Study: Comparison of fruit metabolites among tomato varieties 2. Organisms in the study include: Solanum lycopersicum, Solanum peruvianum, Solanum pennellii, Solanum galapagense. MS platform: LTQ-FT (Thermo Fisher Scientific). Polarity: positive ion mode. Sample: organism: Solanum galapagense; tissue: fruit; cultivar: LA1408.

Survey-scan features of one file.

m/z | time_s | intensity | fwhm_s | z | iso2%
818.409 | 454 | 1.2e4 | 42 | - | -
204.086 | 454 | 1.0e4 | 20 | - | -
810.874 | 456 | 1.1e4 | 52 | - | -
610.210 | 456 | 8.1e3 | 20 | - | -
218.066 | 458 | 1.7e4 | 44 | - | -
268.104 | 458 | 1.6e4 | 44 | - | -
219.026 | 458 | 6.2e3 | 32 | - | -
380.032 | 459 | 8.8e4 | 75 | 1 | -
379.038 | 459 | 4.8e4 | 84 | 1 | 31
540.611 | 461 | 2.4e4 | 55 | - | -
266.232 | 461 | 1.9e4 | 34 | - | -
250.209 | 461 | 8.5e3 | 17 | - | -
1495.777 | 465 | 1.2e4 | 12 | - | -
376.028 | 465 | 1.1e4 | 42 | - | -
163.060 | 466 | 1.2e4 | 22 | - | -
143.118 | 466 | 7.7e3 | 12 | - | -
224.185 | 468 | 7.1e3 | 25 | - | -
339.092 | 470 | 7.5e3 | 14 | - | -
1139.649 | 470 | 6.9e3 | 18 | - | -
252.217 | 471 | 1.0e4 | 34 | - | -
198.097 | 471 | 5.8e3 | 12 | - | -
168.065 | 473 | 1.4e4 | 29 | - | -
1119.721 | 473 | 9.5e3 | 37 | - | -
249.206 | 475 | 4.4e4 | 22 | - | -
218.066 | 475 | 1.6e4 | 8 | - | -
204.086 | 475 | 1.1e4 | 15 | - | -
177.039 | 475 | 1.0e4 | 19 | - | -
287.162 | 475 | 8.3e3 | 18 | - | -
810.933 | 475 | 7.9e3 | 57 | - | -
326.116 | 475 | 5.1e3 | 10 | - | -
230.990 | 476 | 3.4e4 | 10 | - | -
294.264 | 476 | 2.7e4 | 15 | - | -
397.055 | 476 | 5.8e3 | 22 | - | -
207.159 | 478 | 1.6e4 | 41 | - | -
287.222 | 480 | 8.4e3 | 87 | - | -
428.036 | 480 | 7.3e3 | 22 | - | -
325.113 | 481 | 2.2e4 | 27 | - | -
163.060 | 481 | 1.1e4 | 10 | - | -
230.990 | 485 | 7.0e4 | 13 | - | -
193.034 | 485 | 1.2e4 | 10 | - | -
589.081 | 486 | 8.4e3 | 20 | - | -
423.016 | 488 | 4.2e4 | 13 | - | -
218.066 | 488 | 2.3e4 | 15 | - | -
438.980 | 490 | 2.5e4 | 14 | - | -
204.087 | 490 | 1.7e4 | 17 | - | -
369.066 | 490 | 7.7e3 | 15 | - | -
906.406 | 490 | 5.5e3 | 15 | - | -
234.061 | 491 | 5.8e4 | 5 | - | -
210.061 | 491 | 5.7e4 | 12 | - | -
236.184 | 491 | 2.6e4 | 33 | - | -
195.088 | 491 | 1.5e4 | 10 | - | -
810.899 | 491 | 1.2e4 | 16 | - | -
193.034 | 493 | 2.6e4 | 7 | - | -
308.091 | 493 | 2.4e4 | 17 | - | -
236.184 | 493 | 2.3e4 | 5 | - | -
249.206 | 495 | 4.4e4 | 16 | - | -
810.432 | 495 | 7.3e3 | 58 | - | -
409.014 | 495 | 6.6e3 | 55 | - | -
376.042 | 497 | 2.0e4 | 12 | - | -
305.087 | 497 | 1.9e4 | 34 | - | -
230.987 | 497 | 6.8e3 | 17 | - | -
206.102 | 497 | 5.5e3 | 16 | - | -
230.990 | 498 | 9.1e4 | 19 | - | -
1101.661 | 498 | 9.2e3 | 44 | - | -
287.076 | 498 | 5.2e3 | 16 | - | -
210.061 | 500 | 7.1e4 | 10 | - | -
402.088 | 500 | 3.5e4 | 16 | - | -
423.017 | 502 | 6.8e4 | 16 | 1 | -
379.039 | 502 | 4.2e4 | 16 | - | -
404.034 | 502 | 2.4e4 | 23 | - | -
218.066 | 502 | 2.3e4 | 9 | - | -
323.097 | 502 | 1.1e4 | 32 | - | -
786.141 | 502 | 1.1e4 | 44 | - | -
1098.454 | 502 | 6.8e3 | 7 | - | -
238.092 | 504 | 1.6e4 | 42 | - | -
163.060 | 504 | 1.3e4 | 49 | - | -
619.056 | 504 | 1.3e4 | 78 | - | -
232.988 | 504 | 8.3e3 | 66 | - | -
230.990 | 505 | 1.0e5 | 17 | - | -
210.061 | 505 | 8.1e4 | 12 | - | -
381.035 | 505 | 1.3e4 | 14 | - | -
631.007 | 507 | 1.9e4 | 60 | - | -
437.972 | 507 | 1.2e4 | 24 | - | -
234.058 | 507 | 9.0e3 | 31 | - | -
249.206 | 509 | 4.6e4 | 38 | - | -
168.065 | 509 | 1.9e4 | 23 | - | -
1003.441 | 509 | 8.2e3 | 16 | - | -
385.061 | 510 | 5.2e4 | 19 | - | -
218.066 | 510 | 2.6e4 | 12 | - | -
596.061 | 510 | 1.9e4 | 40 | 2 | -
577.088 | 510 | 1.6e4 | 42 | - | -
235.182 | 510 | 1.5e4 | 10 | - | -
802.310 | 510 | 8.5e3 | 19 | - | -
596.051 | 510 | 6.2e3 | 35 | - | -
423.017 | 512 | 6.9e4 | 31 | - | -
193.034 | 512 | 5.8e4 | 35 | - | -
769.114 | 512 | 2.4e4 | 40 | - | -
198.185 | 512 | 1.5e4 | 17 | - | -
604.621 | 512 | 8.4e3 | 12 | - | -
907.929 | 512 | 5.8e3 | 28 | - | -
